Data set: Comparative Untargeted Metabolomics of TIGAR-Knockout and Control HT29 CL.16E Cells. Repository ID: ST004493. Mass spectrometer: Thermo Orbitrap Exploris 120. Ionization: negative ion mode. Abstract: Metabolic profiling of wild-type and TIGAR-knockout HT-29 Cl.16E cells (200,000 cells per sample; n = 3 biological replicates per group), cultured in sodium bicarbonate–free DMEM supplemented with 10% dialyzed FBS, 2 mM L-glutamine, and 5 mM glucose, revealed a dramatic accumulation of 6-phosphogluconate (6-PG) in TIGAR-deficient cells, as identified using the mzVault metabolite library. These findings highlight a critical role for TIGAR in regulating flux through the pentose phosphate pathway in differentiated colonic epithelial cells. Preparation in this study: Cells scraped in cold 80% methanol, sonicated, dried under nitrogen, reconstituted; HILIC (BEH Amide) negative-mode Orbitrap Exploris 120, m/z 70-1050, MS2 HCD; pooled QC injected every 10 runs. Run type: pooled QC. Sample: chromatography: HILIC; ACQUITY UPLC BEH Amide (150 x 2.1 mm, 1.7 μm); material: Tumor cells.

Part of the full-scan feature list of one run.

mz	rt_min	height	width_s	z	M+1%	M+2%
248.035	3.54	1.1e6	2	-	-	-
777.449	3.54	5.6e5	2	1	48	22
275.104	3.54	2.0e6	2	-	-	-
528.286	3.54	1.4e6	7	-	-	-
751.434	3.54	1.1e6	2	1	49	-
117.019	3.55	2.0e6	12	-	-	-
516.323	3.55	1.1e6	3	1	38	31
435.251	3.55	5.1e5	2	-	-	-
84.991	3.55	3.9e5	8	-	-	-
308.038	3.55	2.2e6	2	-	-	-
322.027	3.55	1.1e6	2	-	-	-
240.099	3.55	7.9e5	2	-	-	-
160.007	3.55	7.8e5	4	-	-	-
167.837	3.55	7.5e5	2	-	-	-
183.041	3.55	7.3e5	2	-	-	-
206.057	3.55	7.0e5	1	-	-	-
118.993	3.55	5.5e5	17	-	-	-
128.035	3.56	3.5e6	11	-	-	-
100.004	3.56	3.2e6	1	-	-	-
392.040	3.56	3.1e6	2	-	-	-
241.047	3.56	3.0e6	2	-	-	-
342.016	3.56	2.9e6	1	-	-	-
132.868	3.56	2.9e6	2	-	-	-
155.028	3.56	2.6e6	1	-	-	-
160.061	3.56	2.6e6	2	-	-	-
287.045	3.56	2.5e6	1	-	-	-
571.289	3.56	2.5e6	2	1	34	-
183.078	3.56	2.4e6	2	-	-	-
186.046	3.56	2.4e6	1	-	-	-
312.157	3.56	2.4e6	1	-	-	-
112.986	3.56	2.2e6	20	-	-	-
146.046	3.56	2.1e6	2	-	-	-
195.041	3.56	2.1e6	2	-	-	-
166.062	3.56	2.0e6	2	-	-	-
190.072	3.56	2.0e6	1	-	-	-
137.036	3.56	1.9e6	2	-	-	-
229.083	3.56	1.9e6	2	-	-	-
569.273	3.56	1.9e6	2	1	40	-
155.010	3.56	1.9e6	1	-	-	-
169.834	3.56	1.8e6	1	-	-	-
185.057	3.56	1.8e6	1	-	-	-
151.051	3.56	1.8e6	1	-	-	-
240.063	3.56	1.7e6	2	-	-	-
239.034	3.56	1.7e6	1	-	-	-
261.019	3.56	1.7e6	2	-	-	-
494.252	3.56	1.6e6	2	-	-	-
516.082	3.56	1.6e6	1	-	-	-
97.041	3.56	1.5e6	2	-	-	-
181.062	3.56	1.4e6	1	-	-	-
333.076	3.56	1.4e6	2	-	-	-
328.151	3.56	1.4e6	2	-	-	-
169.025	3.56	1.4e6	1	-	-	-
298.141	3.56	1.4e6	1	-	-	-
155.083	3.56	1.4e6	1	-	-	-
143.046	3.56	1.4e6	2	-	-	-
171.832	3.56	1.4e6	1	-	-	-
222.052	3.56	1.3e6	2	-	-	-
251.034	3.56	1.3e6	2	-	-	-
333.092	3.56	1.3e6	1	-	-	-
366.053	3.56	1.3e6	1	-	-	-
471.076	3.56	1.3e6	2	-	-	-
197.057	3.56	1.3e6	2	-	-	-
137.072	3.56	1.3e6	2	-	-	-
139.051	3.56	1.2e6	1	-	-	-
130.015	3.56	1.2e6	1	-	-	-
178.062	3.56	1.2e6	1	-	-	-
458.081	3.56	1.1e6	2	-	-	-
137.987	3.56	1.1e6	1	-	-	-
132.012	3.56	1.1e6	2	-	-	-
531.096	3.56	1.1e6	2	-	-	-
114.020	3.56	1.0e6	2	-	-	-
276.029	3.56	1.0e6	2	-	-	-
167.046	3.56	1.0e6	1	-	-	-
229.002	3.56	1.0e6	1	-	-	-
169.062	3.56	1.0e6	2	-	-	-
127.051	3.56	9.8e5	2	-	-	-
189.034	3.56	9.3e5	1	-	-	-
348.132	3.56	8.9e5	1	-	-	-
496.268	3.56	8.9e5	1	-	-	-
136.863	3.56	8.8e5	2	-	-	-
155.046	3.56	8.5e5	3	-	-	-
110.036	3.56	8.5e5	2	-	-	-
171.041	3.56	8.2e5	2	-	-	-
238.047	3.56	7.6e5	2	-	-	-
123.056	3.56	7.3e5	1	-	-	-
621.306	3.56	7.2e5	2	-	-	-
170.046	3.56	6.9e5	3	-	-	-
595.288	3.56	6.5e5	2	-	-	-
186.077	3.56	6.5e5	3	-	-	-
400.197	3.56	6.5e5	2	-	-	-
121.015	3.56	5.8e5	4	-	-	-
269.070	3.56	5.1e5	2	-	-	-
194.057	3.56	4.4e5	3	-	-	-
145.051	3.56	4.0e5	3	-	-	-
334.035	3.57	3.2e6	2	-	-	-
417.039	3.57	3.1e6	1	-	-	-
338.172	3.57	3.1e6	2	-	-	-
134.865	3.57	3.0e6	2	-	-	-
87.009	3.57	2.9e6	2	-	-	-
229.135	3.57	2.8e6	2	-	-	-
323.019	3.57	2.6e6	2	-	-	-
111.020	3.57	2.5e6	2	-	-	-
242.104	3.57	2.2e6	2	-	-	-
219.101	3.57	2.1e6	2	-	-	-
186.113	3.57	2.1e6	2	-	-	-
120.032	3.57	2.0e6	3	-	-	-
243.062	3.57	2.0e6	2	-	-	-
309.043	3.57	2.0e6	1	-	-	-
130.051	3.57	2.0e6	2	-	-	-
167.013	3.57	1.9e6	2	-	-	-
289.102	3.57	1.9e6	2	-	-	-
73.029	3.57	1.7e6	4	-	-	-
116.035	3.57	1.6e6	2	-	-	-
209.057	3.57	1.5e6	2	-	-	-
290.045	3.57	1.4e6	2	-	-	-
115.010	3.57	1.4e6	2	-	-	-
165.067	3.57	1.4e6	2	-	-	-
103.040	3.57	1.4e6	3	-	-	-
194.046	3.57	1.4e6	2	-	-	-
85.029	3.57	1.3e6	5	-	-	-
274.014	3.57	1.3e6	2	-	-	-
216.981	3.57	1.1e6	2	-	-	-
93.021	3.57	1.1e6	3	-	-	-
85.041	3.57	9.9e5	2	-	-	-
147.030	3.57	9.2e5	2	-	-	-
503.102	3.57	8.9e5	2	-	-	-
136.892	3.57	8.8e5	2	-	-	-
141.067	3.57	8.6e5	1	-	-	-
240.028	3.57	8.5e5	1	-	-	-
486.075	3.57	8.4e5	2	-	-	-
192.008	3.57	8.3e5	2	-	-	-
178.051	3.57	8.2e5	2	-	-	-
292.005	3.57	8.2e5	1	-	-	-
338.995	3.57	8.2e5	2	-	-	-
152.002	3.57	7.7e5	2	-	-	-
228.063	3.57	7.4e5	2	-	-	-
142.051	3.57	7.2e5	6	-	-	-
312.030	3.57	7.1e5	3	-	-	-
209.024	3.57	6.7e5	2	-	-	-
500.103	3.57	6.5e5	2	-	-	-
143.071	3.57	6.2e5	2	-	-	-
135.043	3.57	6.1e5	3	-	-	-
100.023	3.57	5.9e5	2	-	-	-
177.991	3.57	5.9e5	2	-	-	-
129.031	3.57	2.7e6	2	-	-	-
134.895	3.57	2.5e6	2	-	-	-
103.004	3.57	1.5e6	3	-	-	-
96.960	3.57	9.3e5	4	-	-	-
199.037	3.57	6.9e5	3	-	-	-
235.040	3.57	4.6e5	2	-	-	-
394.088	3.58	2.3e6	1	-	-	-
300.040	3.58	1.9e6	2	-	-	-
483.095	3.58	1.9e6	2	-	-	-
119.035	3.58	1.6e6	3	-	-	-
396.081	3.58	1.6e6	2	-	-	-
460.043	3.58	1.3e6	1	-	-	-
223.798	3.58	8.3e5	3	-	-	-
321.051	3.58	5.0e5	2	-	-	-
428.053	3.58	4.8e5	2	-	-	-
162.982	3.58	4.3e5	8	-	-	-
96.970	3.58	3.4e6	2	-	-	-
306.999	3.58	2.9e6	2	-	-	-
461.081	3.58	2.6e6	2	-	-	-
150.980	3.58	1.5e6	2	-	-	-
198.992	3.58	1.5e6	2	-	-	-
440.053	3.58	1.2e6	2	-	-	-
381.070	3.58	1.1e6	2	-	-	-
315.012	3.58	9.2e5	2	-	-	-
685.201	3.59	2.0e6	3	1	39	-
174.978	3.59	1.9e6	2	-	-	-
344.954	3.59	1.8e6	2	-	-	-
504.966	3.59	1.6e6	2	-	-	-
230.973	3.59	1.4e6	2	-	-	-
281.249	3.59	1.2e6	41	-	-	-
793.399	3.59	7.8e5	2	-	-	-
116.934	3.59	7.4e5	8	-	-	-
130.931	3.59	6.6e5	9	-	-	-
259.013	3.59	5.7e5	4	-	-	-
839.204	3.59	4.3e5	2	-	-	-
87.045	3.60	2.8e6	1	-	-	-
412.058	3.60	2.0e6	2	-	-	-
486.095	3.60	1.3e6	2	-	-	-
307.024	3.60	1.2e6	2	-	-	-
114.936	3.60	1.2e6	3	-	-	-
283.264	3.60	1.1e6	9	-	-	-
176.057	3.60	9.3e5	2	-	-	-
302.055	3.60	6.1e5	2	-	-	-
325.035	3.60	5.8e5	2	-	-	-
172.062	3.60	4.6e5	2	-	-	-
215.129	3.60	4.0e5	2	-	-	-
324.157	3.60	3.9e5	3	-	-	-
179.997	3.60	3.9e5	2	-	-	-
255.233	3.60	3.3e6	54	-	-	-
639.396	3.60	3.0e6	3	1	35	11
193.035	3.60	2.2e6	5	-	-	-
131.035	3.60	6.9e5	5	-	-	-
77.970	3.60	4.7e5	4	-	-	-
137.941	3.61	2.3e6	27	-	-	-
102.020	3.61	1.4e6	2	-	-	-
682.402	3.61	8.1e5	3	-	-	-
